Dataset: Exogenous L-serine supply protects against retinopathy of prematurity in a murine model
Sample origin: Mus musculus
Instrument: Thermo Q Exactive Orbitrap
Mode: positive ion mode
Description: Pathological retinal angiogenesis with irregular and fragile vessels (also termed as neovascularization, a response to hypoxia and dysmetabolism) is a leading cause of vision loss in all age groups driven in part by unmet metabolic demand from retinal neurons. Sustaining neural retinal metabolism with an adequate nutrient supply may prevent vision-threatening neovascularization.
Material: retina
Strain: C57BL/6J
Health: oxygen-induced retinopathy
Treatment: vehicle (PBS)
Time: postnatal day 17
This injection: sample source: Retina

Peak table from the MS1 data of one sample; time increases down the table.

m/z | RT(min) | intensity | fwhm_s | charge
133.1009 | 3.18 | 5.8e4 | 18 | -
385.2722 | 3.18 | 5.5e4 | 20 | -
298.9200 | 3.18 | 5.2e4 | 12 | -
327.1362 | 3.20 | 1.9e5 | 7 | -
124.9997 | 3.20 | 1.8e5 | 64 | -
526.3123 | 3.20 | 1.6e5 | 18 | -
181.0789 | 3.20 | 8.5e4 | 7 | -
341.3040 | 3.20 | 7.7e4 | 18 | -
583.3228 | 3.20 | 6.7e4 | 13 | -
701.5578 | 3.20 | 6.1e4 | 49 | -
313.2363 | 3.20 | 6.0e4 | 13 | -
546.2812 | 3.20 | 5.1e4 | 10 | -
553.1180 | 3.23 | 2.2e5 | 18 | -
402.3475 | 3.23 | 2.0e5 | 17 | -
466.3283 | 3.23 | 1.7e5 | 18 | -
410.1655 | 3.23 | 1.6e5 | 18 | -
464.3125 | 3.23 | 1.4e5 | 20 | -
546.3547 | 3.23 | 1.2e5 | 15 | 1
321.1954 | 3.23 | 1.1e5 | 7 | -
246.2420 | 3.23 | 1.1e5 | 8 | -
720.5524 | 3.23 | 1.1e5 | 62 | 1
555.2916 | 3.23 | 8.9e4 | 11 | -
480.3439 | 3.23 | 6.8e4 | 15 | -
490.3513 | 3.23 | 4.6e4 | 8 | -
480.3074 | 3.26 | 2.4e5 | 15 | 1
293.1342 | 3.26 | 2.2e5 | 8 | -
372.1801 | 3.26 | 1.2e5 | 10 | -
152.0161 | 3.26 | 1.1e5 | 8 | -
518.3211 | 3.26 | 1.1e5 | 12 | -
482.3594 | 3.26 | 1.0e5 | 13 | -
496.1392 | 3.26 | 9.1e4 | 13 | -
510.3541 | 3.26 | 7.1e4 | 15 | -
313.2726 | 3.26 | 7.1e4 | 13 | -
573.3019 | 3.26 | 6.6e4 | 12 | -
84.5289 | 3.26 | 6.5e4 | 21 | -
466.3514 | 3.26 | 6.0e4 | 10 | -
574.3157 | 3.26 | 6.0e4 | 17 | -
542.3224 | 3.26 | 5.1e4 | 8 | -
262.1220 | 3.26 | 5.1e4 | 19 | -
745.5919 | 3.26 | 4.2e4 | 10 | -
400.1965 | 3.26 | 4.1e4 | 7 | -
395.3983 | 3.26 | 3.8e4 | 10 | -
444.3671 | 3.29 | 2.3e5 | 17 | 1
315.1363 | 3.29 | 2.1e5 | 8 | -
440.3359 | 3.29 | 1.6e5 | 11 | 1
183.1011 | 3.29 | 1.6e5 | 10 | -
207.1234 | 3.29 | 1.4e5 | 23 | -
392.2783 | 3.29 | 1.4e5 | 10 | -
358.2940 | 3.29 | 1.3e5 | 11 | -
104.1072 | 3.29 | 1.2e5 | 13 | -
464.3359 | 3.29 | 1.0e5 | 12 | -
332.3301 | 3.29 | 8.2e4 | 14 | -
372.4428 | 3.29 | 6.0e4 | 8 | -
440.3124 | 3.29 | 5.7e4 | 8 | -
111.0554 | 3.29 | 4.7e4 | 6 | -
85.0288 | 3.29 | 4.5e4 | 16 | -
194.1534 | 3.29 | 4.2e4 | 22 | -
149.1168 | 3.32 | 8.3e4 | 6 | -
496.5410 | 3.32 | 6.8e4 | 16 | -
154.1222 | 3.32 | 4.2e4 | 30 | -
222.1100 | 3.34 | 2.4e5 | 6 | -
221.1682 | 3.34 | 2.1e5 | 16 | 1
222.1070 | 3.34 | 2.0e5 | 10 | -
212.1639 | 3.34 | 1.8e5 | 12 | -
438.3201 | 3.34 | 1.6e5 | 11 | -
366.2629 | 3.34 | 1.1e5 | 7 | -
508.3749 | 3.34 | 4.0e4 | 8 | -
478.3272 | 3.34 | 3.7e4 | 17 | -
135.0802 | 3.34 | 2.7e4 | 43 | -
84.3643 | 3.34 | 2.3e4 | 13 | -
412.3044 | 3.37 | 2.2e5 | 6 | -
256.2989 | 3.37 | 1.3e5 | 9 | -
413.1300 | 3.37 | 1.0e5 | 7 | -
233.0043 | 3.37 | 7.4e4 | 9 | -
423.0448 | 3.37 | 6.7e4 | 6 | -
512.3337 | 3.37 | 5.0e4 | 6 | -
164.0523 | 3.37 | 4.6e4 | 7 | -
171.1375 | 3.37 | 4.3e4 | 23 | -
151.1226 | 3.37 | 4.0e4 | 15 | -
147.0912 | 3.37 | 3.1e4 | 9 | -
383.0137 | 3.39 | 2.5e5 | 7 | -
220.0883 | 3.39 | 2.3e5 | 6 | -
393.2845 | 3.39 | 2.1e5 | 7 | -
358.2576 | 3.39 | 1.9e5 | 5 | -
198.1846 | 3.39 | 1.7e5 | 6 | -
376.2582 | 3.39 | 1.6e5 | 6 | -
279.0769 | 3.39 | 1.4e5 | 6 | -
167.1062 | 3.39 | 1.4e5 | 10 | -
188.0368 | 3.39 | 1.3e5 | 26 | -
147.0104 | 3.39 | 1.1e5 | 14 | -
323.2052 | 3.39 | 9.2e4 | 4 | -
177.0542 | 3.39 | 9.2e4 | 6 | -
471.1044 | 3.39 | 7.5e4 | 20 | -
302.2314 | 3.39 | 6.7e4 | 5 | -
230.1744 | 3.39 | 6.3e4 | 5 | -
286.2237 | 3.39 | 6.3e4 | 19 | -
117.0910 | 3.39 | 6.0e4 | 14 | -
105.0700 | 3.39 | 5.8e4 | 20 | -
185.1167 | 3.39 | 5.5e4 | 13 | -
214.1795 | 3.39 | 4.9e4 | 5 | -
121.1011 | 3.39 | 4.6e4 | 13 | -
211.1323 | 3.39 | 4.3e4 | 11 | -
830.5670 | 3.39 | 4.3e4 | 14 | -
476.3055 | 3.39 | 4.2e4 | 10 | -
339.3443 | 3.39 | 3.4e4 | 9 | -
81.0704 | 3.39 | 3.3e4 | 11 | -
385.0092 | 3.39 | 3.1e4 | 6 | -
906.5959 | 3.39 | 2.8e4 | 16 | -
574.0331 | 3.39 | 2.6e4 | 9 | -
855.5695 | 3.39 | 2.6e4 | 9 | -
105.9536 | 3.41 | 1.0e5 | 18 | -
312.2157 | 3.41 | 8.4e4 | 5 | -
217.9737 | 3.41 | 6.2e4 | 9 | -
259.0197 | 3.41 | 5.3e4 | 15 | -
144.9505 | 3.41 | 5.0e4 | 23 | -
326.8429 | 3.41 | 4.9e4 | 11 | -
242.2833 | 3.41 | 4.8e4 | 7 | -
249.0236 | 3.41 | 4.0e4 | 16 | -
237.9105 | 3.44 | 2.4e5 | 12 | -
266.1046 | 3.44 | 1.4e5 | 60 | -
121.9661 | 3.44 | 1.3e5 | 25 | -
111.0918 | 3.44 | 1.0e5 | 15 | -
324.8446 | 3.44 | 9.8e4 | 14 | -
270.3146 | 3.44 | 9.0e4 | 23 | -
192.8872 | 3.44 | 8.7e4 | 12 | -
322.8463 | 3.44 | 8.0e4 | 11 | -
194.8855 | 3.44 | 7.7e4 | 10 | -
298.3459 | 3.44 | 7.3e4 | 27 | -
130.9663 | 3.44 | 6.7e4 | 15 | -
285.3335 | 3.44 | 6.7e4 | 15 | -
123.9642 | 3.44 | 4.9e4 | 16 | -
432.2792 | 3.44 | 4.9e4 | 10 | -
399.0088 | 3.44 | 4.6e4 | 7 | -
388.2529 | 3.44 | 4.6e4 | 17 | -
258.2419 | 3.44 | 4.4e4 | 6 | -
741.5245 | 3.44 | 3.4e4 | 37 | -
230.2472 | 3.44 | 3.3e4 | 14 | -
151.0318 | 3.44 | 3.2e4 | 7 | -
140.1067 | 3.44 | 2.8e4 | 27 | -
240.0778 | 3.46 | 2.4e5 | 25 | -
103.9554 | 3.46 | 1.7e5 | 17 | -
176.0735 | 3.46 | 1.1e5 | 21 | -
760.9698 | 3.46 | 5.1e4 | 36 | 1
132.9645 | 3.46 | 3.7e4 | 12 | -
225.9984 | 3.46 | 3.1e4 | 18 | -
796.6186 | 3.46 | 3.0e4 | 24 | -
147.0123 | 3.46 | 2.2e4 | 39 | -
137.0819 | 3.49 | 1.1e5 | 7 | -
75.0558 | 3.49 | 1.0e5 | 6 | -
862.6296 | 3.49 | 9.9e4 | 67 | -
114.0663 | 3.49 | 9.4e4 | 10 | -
117.0658 | 3.49 | 7.8e4 | 6 | -
242.0748 | 3.49 | 7.2e4 | 14 | -
85.0401 | 3.49 | 6.0e4 | 9 | -
100.0508 | 3.49 | 5.8e4 | 23 | -
812.5423 | 3.49 | 4.5e4 | 39 | -
134.0710 | 3.49 | 4.3e4 | 10 | -
84.0448 | 3.49 | 3.3e4 | 54 | -
123.0664 | 3.49 | 3.1e4 | 54 | -
141.1383 | 3.49 | 3.1e4 | 23 | -
268.1031 | 3.49 | 2.6e4 | 65 | -
128.0704 | 3.49 | 2.4e4 | 9 | -
750.5418 | 3.51 | 1.9e5 | 60 | 1
332.2420 | 3.51 | 1.4e5 | 22 | 1
130.0861 | 3.51 | 7.5e4 | 19 | -
306.0931 | 3.51 | 6.3e4 | 21 | -
760.9602 | 3.51 | 5.9e4 | 13 | 1
344.2268 | 3.51 | 5.7e4 | 30 | -
199.1071 | 3.51 | 4.6e4 | 15 | -
838.5596 | 3.51 | 4.1e4 | 31 | -
767.5392 | 3.51 | 3.4e4 | 20 | -
734.9299 | 3.51 | 3.1e4 | 28 | -
158.1171 | 3.51 | 3.0e4 | 62 | -
202.1795 | 3.51 | 2.5e4 | 60 | -
774.5991 | 3.54 | 7.5e4 | 34 | 1
864.6444 | 3.54 | 5.2e4 | 43 | 1
168.9912 | 3.54 | 5.0e4 | 8 | -
748.5836 | 3.54 | 4.8e4 | 32 | -
172.0963 | 3.54 | 4.5e4 | 63 | -
265.1636 | 3.54 | 2.9e4 | 33 | -
357.1023 | 3.56 | 2.5e5 | 24 | 1
746.6042 | 3.56 | 2.3e5 | 40 | 1
813.6174 | 3.56 | 1.7e5 | 42 | -
724.5261 | 3.56 | 1.6e5 | 32 | 1
744.5887 | 3.56 | 1.1e5 | 42 | 1
757.6199 | 3.56 | 7.1e4 | 29 | -
719.5767 | 3.56 | 5.4e4 | 19 | -
168.0319 | 3.56 | 4.5e4 | 7 | -
118.0862 | 3.56 | 3.4e4 | 21 | -
734.2084 | 3.56 | 3.0e4 | 21 | -
776.5573 | 3.58 | 2.1e5 | 47 | -
838.6306 | 3.58 | 1.2e5 | 34 | 1
197.9878 | 3.58 | 7.0e4 | 72 | -
760.2099 | 3.58 | 5.5e4 | 58 | 1
229.9140 | 3.58 | 4.9e4 | 11 | -
720.5899 | 3.58 | 4.8e4 | 23 | -
400.8946 | 3.58 | 3.8e4 | 12 | -
231.9124 | 3.58 | 3.3e4 | 7 | -
156.1379 | 3.60 | 2.0e5 | 15 | 1
662.5706 | 3.60 | 1.2e5 | 31 | -
332.9631 | 3.60 | 9.1e4 | 12 | -
770.5577 | 3.60 | 5.0e4 | 42 | -
113.1073 | 3.60 | 4.4e4 | 13 | -
135.0133 | 3.60 | 4.0e4 | 13 | -
274.9350 | 3.60 | 3.7e4 | 11 | -
234.0147 | 3.60 | 2.9e4 | 12 | -
70.0657 | 3.60 | 2.2e4 | 50 | -
168.9925 | 3.63 | 1.1e5 | 8 | -
302.9521 | 3.63 | 8.7e4 | 7 | -
183.0040 | 3.63 | 8.4e4 | 20 | -
265.1573 | 3.63 | 5.9e4 | 20 | -
348.1332 | 3.63 | 3.3e4 | 18 | -
116.0706 | 3.63 | 3.2e4 | 70 | -
208.0091 | 3.63 | 3.0e4 | 23 | -
151.0968 | 3.63 | 2.9e4 | 20 | -
109.0107 | 3.63 | 2.7e4 | 16 | -
137.0194 | 3.63 | 2.2e4 | 8 | -
155.0698 | 3.63 | 2.2e4 | 21 | -
794.5580 | 3.65 | 1.1e5 | 62 | -
183.9880 | 3.65 | 8.2e4 | 15 | -
359.0991 | 3.65 | 7.9e4 | 24 | -
812.6700 | 3.65 | 5.6e4 | 41 | -
139.0176 | 3.65 | 4.3e4 | 18 | -
78.3438 | 3.65 | 2.3e4 | 24 | -
181.9723 | 3.67 | 1.2e5 | 17 | -
207.0039 | 3.67 | 3.4e4 | 22 | -
866.6600 | 3.67 | 2.8e4 | 13 | -
199.9828 | 3.69 | 7.7e4 | 17 | -
250.9869 | 3.69 | 5.6e4 | 85 | -
120.0807 | 3.69 | 4.3e4 | 42 | -
193.1774 | 3.69 | 3.2e4 | 46 | -
78.3442 | 3.69 | 2.3e4 | 35 | -
192.1224 | 3.71 | 1.7e5 | 19 | -
777.5603 | 3.71 | 1.1e5 | 39 | -
459.8723 | 3.71 | 4.3e4 | 21 | -
283.1742 | 3.71 | 3.7e4 | 29 | -
179.1272 | 3.71 | 3.0e4 | 19 | -
204.1224 | 3.71 | 2.9e4 | 29 | -
814.6305 | 3.74 | 1.9e5 | 37 | -
791.6233 | 3.74 | 1.3e5 | 37 | 1
134.0268 | 3.74 | 3.2e4 | 40 | -
192.1589 | 3.74 | 3.0e4 | 31 | -
354.4083 | 3.74 | 2.4e4 | 50 | -
745.5557 | 3.74 | 2.2e4 | 60 | -
238.9691 | 3.76 | 7.6e4 | 31 | -
478.8967 | 3.76 | 5.3e4 | 17 | -
766.5363 | 3.76 | 3.9e4 | 17 | -
300.2007 | 3.76 | 3.9e4 | 29 | -
137.0205 | 3.76 | 3.1e4 | 9 | -
788.2179 | 3.76 | 2.2e4 | 23 | -
80.0499 | 3.78 | 2.3e5 | 15 | -
476.8991 | 3.78 | 8.8e4 | 22 | -
331.9486 | 3.78 | 6.9e4 | 22 | -
176.0371 | 3.78 | 5.9e4 | 25 | -
136.0499 | 3.78 | 4.5e4 | 23 | -
419.3143 | 3.78 | 2.9e4 | 86 | -
129.1020 | 3.78 | 2.2e4 | 14 | -
192.1741 | 3.80 | 2.1e5 | 100 | -
752.5574 | 3.80 | 1.5e5 | 69 | 1
815.6336 | 3.80 | 1.1e5 | 36 | -
181.0255 | 3.80 | 8.3e4 | 13 | -
778.5731 | 3.80 | 7.3e4 | 52 | -
108.0558 | 3.80 | 6.7e4 | 44 | -
744.5524 | 3.80 | 5.5e4 | 62 | -
240.9673 | 3.80 | 2.9e4 | 30 | -
504.9302 | 3.82 | 1.2e5 | 22 | 1
663.5740 | 3.82 | 4.6e4 | 33 | -
286.2003 | 3.82 | 3.8e4 | 60 | -
192.8873 | 3.82 | 3.2e4 | 21 | -
461.8699 | 3.82 | 2.5e4 | 14 | -
166.0858 | 3.82 | 2.2e4 | 60 | -
120.0556 | 3.85 | 5.6e4 | 14 | -
228.2315 | 3.85 | 3.1e4 | 72 | -
237.1049 | 3.85 | 2.8e4 | 27 | -
135.1013 | 3.85 | 2.2e4 | 14 | -
236.9156 | 3.87 | 2.2e4 | 21 | -
718.5367 | 3.89 | 6.8e4 | 76 | -
300.0916 | 3.89 | 5.8e4 | 32 | -
144.9508 | 3.89 | 3.0e4 | 21 | -
194.8856 | 3.89 | 2.3e4 | 23 | -
779.5764 | 3.91 | 3.3e4 | 36 | -
84.5307 | 3.91 | 2.8e4 | 19 | -
299.0933 | 3.91 | 2.6e4 | 32 | -
75.0558 | 3.93 | 1.0e5 | 5 | -
239.1481 | 3.93 | 9.2e4 | 31 | -
237.9104 | 3.93 | 7.5e4 | 26 | -
114.0662 | 3.93 | 7.1e4 | 6 | -
87.0557 | 3.93 | 6.4e4 | 5 | -
117.0659 | 3.93 | 5.9e4 | 6 | -
102.0664 | 3.93 | 5.5e4 | 9 | -
265.9786 | 3.93 | 5.1e4 | 40 | -
103.0868 | 3.93 | 4.1e4 | 9 | -
89.0713 | 3.93 | 3.3e4 | 23 | -
151.0975 | 3.93 | 3.2e4 | 15 | -
170.0919 | 3.93 | 3.1e4 | 10 | -
130.0609 | 3.93 | 3.1e4 | 10 | -
156.0763 | 3.93 | 3.1e4 | 6 | -
72.0449 | 3.93 | 3.0e4 | 9 | -
141.0767 | 3.93 | 2.7e4 | 22 | -
155.0923 | 3.93 | 2.7e4 | 6 | -
139.0862 | 3.93 | 2.5e4 | 23 | -
99.0668 | 3.93 | 2.5e4 | 9 | -
256.1746 | 3.93 | 2.3e4 | 25 | -
145.0968 | 3.93 | 2.3e4 | 22 | -
169.0717 | 3.95 | 3.4e4 | 36 | -
299.0992 | 3.99 | 1.7e5 | 32 | -
146.0630 | 3.99 | 8.6e4 | 23 | -
327.0068 | 3.99 | 5.0e4 | 137 | -
139.1352 | 3.99 | 4.0e4 | 18 | -
140.1430 | 3.99 | 2.9e4 | 23 | -
373.3130 | 3.99 | 2.3e4 | 20 | -
136.0615 | 4.02 | 2.2e5 | 36 | 1
382.9788 | 4.02 | 1.6e5 | 27 | -
263.9802 | 4.02 | 1.3e5 | 31 | -
785.6511 | 4.02 | 8.7e4 | 67 | -
91.0294 | 4.02 | 7.5e4 | 483 | -
383.9871 | 4.02 | 5.5e4 | 34 | -
385.9847 | 4.02 | 3.3e4 | 25 | -
448.3410 | 4.02 | 2.4e4 | 19 | -
325.9955 | 4.06 | 4.9e4 | 8 | -
122.0712 | 4.08 | 1.2e5 | 45 | -
364.1048 | 4.08 | 4.2e4 | 8 | -
151.0975 | 4.08 | 4.0e4 | 14 | -
179.0922 | 4.08 | 3.6e4 | 30 | -
163.0973 | 4.08 | 3.4e4 | 32 | -
156.0763 | 4.08 | 2.9e4 | 5 | -
167.0922 | 4.08 | 2.8e4 | 26 | -
98.0603 | 4.08 | 2.8e4 | 31 | -
153.0766 | 4.08 | 2.7e4 | 25 | -
148.0865 | 4.08 | 2.7e4 | 37 | -
193.1078 | 4.08 | 2.7e4 | 42 | -
134.0710 | 4.08 | 2.5e4 | 13 | -
372.1493 | 4.08 | 2.5e4 | 42 | -
296.1344 | 4.08 | 2.4e4 | 30 | -
129.0656 | 4.08 | 2.4e4 | 22 | -
96.0559 | 4.08 | 2.4e4 | 24 | -
766.5346 | 4.08 | 2.4e4 | 18 | -
340.3926 | 4.10 | 9.4e4 | 74 | -
811.6658 | 4.10 | 9.2e4 | 67 | -
174.0214 | 4.10 | 7.9e4 | 36 | -
384.9767 | 4.10 | 7.5e4 | 21 | -
312.3614 | 4.10 | 4.4e4 | 70 | -
122.0963 | 4.10 | 3.5e4 | 64 | -
780.5883 | 4.10 | 3.4e4 | 50 | -
719.5401 | 4.10 | 3.4e4 | 59 | -
326.3769 | 4.10 | 2.3e4 | 42 | -
866.5908 | 4.10 | 2.3e4 | 59 | -
344.9458 | 4.12 | 7.9e4 | 31 | -
307.1197 | 4.12 | 6.0e4 | 42 | -
100.1123 | 4.12 | 6.0e4 | 212 | -
786.6538 | 4.12 | 4.7e4 | 72 | -
352.0146 | 4.12 | 4.3e4 | 10 | -
816.6437 | 4.12 | 3.8e4 | 69 | 1
748.6191 | 4.12 | 2.4e4 | 41 | -
342.9476 | 4.15 | 1.7e5 | 31 | -
109.0761 | 4.15 | 3.7e4 | 34 | -
139.1226 | 4.15 | 2.4e4 | 53 | -
343.9557 | 4.15 | 2.3e4 | 37 | -
384.0043 | 4.21 | 4.9e4 | 21 | -
134.0597 | 4.21 | 3.0e4 | 13 | -
309.1168 | 4.21 | 2.3e4 | 29 | -
464.9928 | 4.23 | 2.5e5 | 28 | -
195.1220 | 4.23 | 1.7e5 | 25 | 1
162.0578 | 4.23 | 1.4e5 | 38 | 1
466.9906 | 4.23 | 1.2e5 | 30 | -
493.0241 | 4.23 | 5.7e4 | 34 | 1
702.5416 | 4.23 | 4.4e4 | 74 | -
227.1746 | 4.23 | 2.7e4 | 21 | -
759.6358 | 4.25 | 9.9e4 | 71 | -
191.9890 | 4.25 | 5.0e4 | 26 | -
310.2577 | 4.25 | 4.5e4 | 81 | -
130.0484 | 4.25 | 4.4e4 | 20 | -
448.9740 | 4.25 | 4.2e4 | 20 | -
370.1241 | 4.25 | 2.8e4 | 37 | -
770.5647 | 4.27 | 3.6e4 | 45 | -
131.0716 | 4.29 | 2.7e4 | 24 | -
386.0024 | 4.29 | 2.2e4 | 23 | -
219.0791 | 4.33 | 4.4e4 | 50 | -
321.0459 | 4.36 | 1.7e5 | 33 | -
324.0365 | 4.36 | 5.9e4 | 30 | -
203.1384 | 4.36 | 3.6e4 | 33 | -
296.9777 | 4.38 | 1.5e5 | 30 | -
465.9965 | 4.38 | 3.5e4 | 23 | -
311.9832 | 4.42 | 7.7e4 | 35 | -
375.9451 | 4.42 | 2.8e4 | 29 | -
341.3960 | 4.42 | 2.6e4 | 75 | -
974.7532 | 4.42 | 2.2e4 | 16 | -
211.0970 | 4.44 | 1.5e5 | 23 | -
86.0604 | 4.46 | 1.1e5 | 19 | -
450.9719 | 4.48 | 2.5e4 | 24 | -
787.6670 | 4.50 | 1.0e5 | 44 | 1
298.9761 | 4.50 | 6.8e4 | 29 | -
468.9867 | 4.50 | 2.9e4 | 23 | -
141.1382 | 4.50 | 2.7e4 | 28 | -
754.5691 | 4.50 | 2.2e4 | 33 | -
122.6791 | 4.52 | 7.0e4 | 19 | -
123.4326 | 4.52 | 6.2e4 | 19 | -
81.0532 | 4.52 | 6.1e4 | 10 | -
796.5824 | 4.52 | 4.4e4 | 16 | -
88.4423 | 4.52 | 4.0e4 | 17 | -
